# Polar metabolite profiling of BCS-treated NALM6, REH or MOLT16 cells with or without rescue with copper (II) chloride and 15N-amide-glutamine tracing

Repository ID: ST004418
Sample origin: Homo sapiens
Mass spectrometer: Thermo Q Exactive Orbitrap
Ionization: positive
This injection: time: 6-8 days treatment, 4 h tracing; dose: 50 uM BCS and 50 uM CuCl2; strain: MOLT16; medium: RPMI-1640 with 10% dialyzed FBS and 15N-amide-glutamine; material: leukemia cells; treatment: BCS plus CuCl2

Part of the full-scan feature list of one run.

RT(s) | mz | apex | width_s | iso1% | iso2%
474 | 138.076 | 1.5e5 | 64 | - | -
474 | 240.098 | 1.2e5 | 10 | - | -
474 | 135.077 | 1.0e5 | 7 | - | -
476 | 246.000 | 5.9e5 | 34 | - | -
476 | 144.066 | 5.5e5 | 47 | - | -
476 | 289.054 | 5.5e5 | 29 | - | -
476 | 279.089 | 2.9e5 | 22 | - | -
476 | 568.085 | 2.2e5 | 25 | - | -
476 | 379.085 | 1.8e5 | 19 | - | -
476 | 343.073 | 1.5e5 | 28 | - | -
476 | 198.186 | 1.4e5 | 48 | - | -
476 | 380.117 | 1.2e5 | 32 | - | -
476 | 553.126 | 1.2e5 | 23 | - | -
476 | 379.133 | 1.2e5 | 12 | - | -
476 | 318.128 | 1.0e5 | 7 | - | -
476 | 381.089 | 9.9e4 | 9 | - | -
476 | 209.154 | 8.1e4 | 10 | - | -
477 | 236.014 | 5.3e5 | 29 | - | -
477 | 171.040 | 4.4e5 | 57 | - | -
477 | 222.061 | 1.9e5 | 26 | - | -
477 | 663.068 | 1.7e5 | 13 | - | -
477 | 319.093 | 1.6e5 | 21 | - | -
477 | 195.038 | 1.4e5 | 9 | - | -
477 | 334.052 | 1.2e5 | 12 | - | -
477 | 444.124 | 1.1e5 | 23 | - | -
478 | 139.123 | 9.7e4 | 15 | - | -
478 | 413.063 | 9.3e4 | 12 | - | -
480 | 173.092 | 6.6e5 | 29 | - | -
480 | 205.082 | 4.2e5 | 19 | - | -
480 | 186.076 | 3.1e5 | 89 | - | -
480 | 209.049 | 2.5e5 | 40 | - | -
480 | 376.133 | 2.1e5 | 53 | - | -
480 | 385.127 | 1.6e5 | 15 | - | -
480 | 110.024 | 1.6e5 | 31 | - | -
480 | 427.097 | 1.5e5 | 15 | - | -
480 | 111.092 | 1.4e5 | 18 | - | -
480 | 245.193 | 1.3e5 | 13 | - | -
480 | 334.075 | 1.2e5 | 16 | - | -
480 | 120.070 | 1.2e5 | 18 | - | -
480 | 223.101 | 1.1e5 | 26 | - | -
480 | 263.094 | 1.1e5 | 9 | - | -
481 | 346.086 | 3.9e5 | 16 | - | -
481 | 188.056 | 2.7e5 | 26 | - | -
481 | 370.073 | 1.5e5 | 22 | - | -
481 | 146.081 | 1.3e5 | 19 | - | -
481 | 198.149 | 1.3e5 | 42 | - | -
481 | 243.060 | 9.6e4 | 15 | - | -
481 | 406.096 | 8.2e4 | 6 | - | -
483 | 347.107 | 4.7e5 | 28 | - | -
483 | 788.610 | 1.6e5 | 72 | - | -
483 | 398.129 | 1.4e5 | 12 | - | -
483 | 468.070 | 1.2e5 | 9 | - | -
483 | 310.123 | 1.2e5 | 21 | - | -
483 | 352.086 | 1.1e5 | 19 | - | -
483 | 223.071 | 9.9e4 | 7 | - | -
483 | 597.970 | 9.8e4 | 10 | - | -
483 | 249.079 | 9.7e4 | 15 | - | -
483 | 189.051 | 9.7e4 | 19 | - | -
484 | 403.097 | 6.3e5 | 35 | - | -
484 | 525.147 | 4.7e5 | 12 | - | -
484 | 448.119 | 3.3e5 | 9 | - | -
484 | 367.015 | 3.1e5 | 10 | - | -
484 | 207.061 | 1.5e5 | 41 | - | -
484 | 330.080 | 1.3e5 | 23 | - | -
484 | 242.113 | 1.1e5 | 6 | - | -
486 | 810.129 | 3.7e5 | 15 | 34 | -
486 | 247.128 | 2.0e5 | 16 | - | -
486 | 404.128 | 1.5e5 | 25 | - | -
486 | 130.159 | 1.1e5 | 37 | - | -
486 | 292.083 | 1.1e5 | 7 | - | -
486 | 246.097 | 1.0e5 | 23 | - | -
487 | 234.097 | 6.1e5 | 66 | - | -
487 | 417.113 | 4.7e5 | 18 | - | -
487 | 348.091 | 4.7e5 | 23 | - | -
487 | 252.107 | 4.5e5 | 66 | - | -
487 | 520.104 | 2.6e5 | 13 | - | -
487 | 306.128 | 1.8e5 | 25 | - | -
487 | 74.024 | 1.8e5 | 12 | - | -
487 | 220.101 | 1.7e5 | 15 | - | -
487 | 224.076 | 1.5e5 | 9 | - | -
487 | 416.129 | 1.2e5 | 29 | - | -
489 | 422.031 | 2.6e5 | 13 | - | -
489 | 229.062 | 2.0e5 | 6 | - | -
489 | 426.986 | 2.0e5 | 10 | - | -
489 | 154.044 | 1.7e5 | 10 | - | -
489 | 386.048 | 1.2e5 | 13 | - | -
489 | 635.071 | 1.0e5 | 7 | - | -
490 | 203.055 | 6.5e5 | 12 | - | -
490 | 286.102 | 4.8e5 | 44 | - | -
490 | 307.039 | 4.0e5 | 10 | - | -
490 | 375.082 | 3.2e5 | 12 | 40 | -
490 | 402.093 | 2.9e5 | 10 | - | -
490 | 123.041 | 2.9e5 | 60 | - | -
490 | 384.091 | 2.7e5 | 15 | - | -
490 | 164.067 | 2.5e5 | 53 | - | -
490 | 117.102 | 1.6e5 | 172 | - | -
490 | 349.123 | 1.5e5 | 25 | - | -
490 | 167.053 | 1.5e5 | 10 | - | -
490 | 215.055 | 1.5e5 | 26 | - | -
490 | 95.024 | 1.2e5 | 9 | - | -
490 | 261.079 | 1.0e5 | 28 | - | -
492 | 230.065 | 7.0e5 | 17 | - | -
492 | 354.082 | 5.1e5 | 19 | - | -
492 | 413.109 | 2.1e5 | 7 | - | -
492 | 248.095 | 2.0e5 | 29 | - | -
492 | 397.064 | 1.6e5 | 6 | - | -
492 | 150.128 | 1.5e5 | 69 | - | -
492 | 278.026 | 1.2e5 | 7 | - | -
493 | 123.055 | 9.5e5 | 15 | - | -
493 | 149.035 | 7.2e5 | 13 | - | -
493 | 216.050 | 5.8e5 | 16 | - | -
493 | 109.040 | 3.8e5 | 13 | - | -
493 | 186.053 | 3.4e5 | 13 | - | -
493 | 280.114 | 2.3e5 | 16 | - | -
493 | 151.050 | 2.1e5 | 17 | - | -
493 | 393.130 | 1.8e5 | 7 | - | -
493 | 322.112 | 1.5e5 | 50 | - | -
493 | 313.065 | 1.1e5 | 7 | - | -
495 | 204.064 | 7.2e5 | 13 | - | -
495 | 243.047 | 3.7e5 | 16 | - | -
495 | 227.102 | 1.5e5 | 25 | - | -
495 | 572.116 | 1.4e5 | 13 | - | -
496 | 269.076 | 3.1e5 | 32 | - | -
496 | 88.022 | 2.1e5 | 55 | - | -
496 | 192.035 | 1.8e5 | 19 | - | -
496 | 231.110 | 1.8e5 | 12 | - | -
496 | 163.072 | 1.8e5 | 26 | - | -
496 | 269.039 | 1.7e5 | 9 | - | -
496 | 168.042 | 1.6e5 | 9 | - | -
496 | 122.043 | 1.6e5 | 7 | - | -
496 | 221.065 | 1.6e5 | 10 | - | -
496 | 388.133 | 1.3e5 | 16 | - | -
496 | 199.145 | 1.2e5 | 28 | - | -
496 | 128.107 | 1.1e5 | 7 | - | -
497 | 192.041 | 9.3e5 | 12 | - | -
497 | 295.112 | 6.2e5 | 25 | - | -
497 | 271.092 | 4.9e5 | 26 | - | -
497 | 347.087 | 4.0e5 | 12 | - | -
497 | 112.039 | 3.4e5 | 55 | - | -
497 | 192.038 | 3.3e5 | 17 | - | -
497 | 290.098 | 2.9e5 | 25 | - | -
497 | 279.118 | 2.5e5 | 17 | - | -
497 | 332.108 | 2.4e5 | 29 | - | -
497 | 185.045 | 2.2e5 | 33 | - | -
497 | 264.107 | 2.1e5 | 20 | - | -
497 | 88.039 | 1.7e5 | 16 | - | -
497 | 170.118 | 1.3e5 | 58 | - | -
497 | 240.098 | 1.2e5 | 17 | - | -
497 | 487.140 | 1.2e5 | 19 | - | -
499 | 160.061 | 9.2e5 | 26 | - | -
499 | 247.057 | 7.7e5 | 12 | - | -
499 | 430.090 | 7.1e5 | 66 | - | -
499 | 180.087 | 6.0e5 | 16 | - | -
499 | 306.013 | 2.4e5 | 9 | - | -
499 | 326.087 | 2.3e5 | 12 | - | -
499 | 502.121 | 1.6e5 | 7 | - | -
499 | 334.112 | 1.5e5 | 28 | - | -
499 | 753.094 | 1.1e5 | 10 | - | -
499 | 363.102 | 1.0e5 | 9 | - | -
500 | 260.076 | 7.7e5 | 61 | - | -
500 | 172.061 | 4.7e5 | 60 | - | -
500 | 331.043 | 4.6e5 | 13 | - | -
500 | 300.993 | 4.3e5 | 12 | - | -
500 | 298.093 | 4.0e5 | 12 | - | -
500 | 254.069 | 4.0e5 | 12 | - | -
500 | 199.072 | 3.8e5 | 16 | - | -
500 | 181.060 | 2.2e5 | 32 | - | -
500 | 177.088 | 2.1e5 | 19 | - | -
500 | 301.065 | 1.5e5 | 22 | - | -
500 | 125.035 | 1.4e5 | 12 | - | -
500 | 252.096 | 1.1e5 | 9 | - | -
502 | 472.109 | 5.6e5 | 10 | - | -
502 | 303.048 | 5.4e5 | 12 | - | -
502 | 262.102 | 3.7e5 | 28 | - | -
502 | 383.092 | 3.5e5 | 20 | - | -
502 | 407.020 | 3.4e5 | 16 | - | -
502 | 500.105 | 3.1e5 | 12 | - | -
502 | 305.000 | 3.1e5 | 12 | - | -
502 | 332.096 | 2.9e5 | 22 | - | -
502 | 349.087 | 2.3e5 | 26 | - | -
502 | 344.993 | 1.9e5 | 9 | - | -
502 | 340.986 | 1.7e5 | 12 | - | -
502 | 333.060 | 1.6e5 | 29 | - | -
502 | 129.102 | 1.4e5 | 12 | - | -
503 | 315.080 | 5.9e5 | 33 | - | -
503 | 177.051 | 2.9e5 | 12 | - | -
503 | 332.060 | 2.7e5 | 17 | - | -
503 | 231.050 | 1.6e5 | 6 | - | -
503 | 518.152 | 1.6e5 | 10 | - | -
503 | 451.119 | 1.5e5 | 13 | - | -
503 | 368.117 | 1.3e5 | 10 | - | -
503 | 189.197 | 1.3e5 | 15 | - | -
505 | 190.072 | 8.0e5 | 25 | - | -
505 | 359.038 | 2.7e5 | 23 | - | -
505 | 666.130 | 2.5e5 | 12 | - | -
505 | 392.117 | 2.4e5 | 32 | - | -
505 | 192.069 | 2.0e5 | 29 | - | -
506 | 319.123 | 5.9e5 | 13 | - | -
506 | 191.980 | 1.3e5 | 15 | - | -
508 | 277.128 | 7.8e5 | 17 | 20 | -
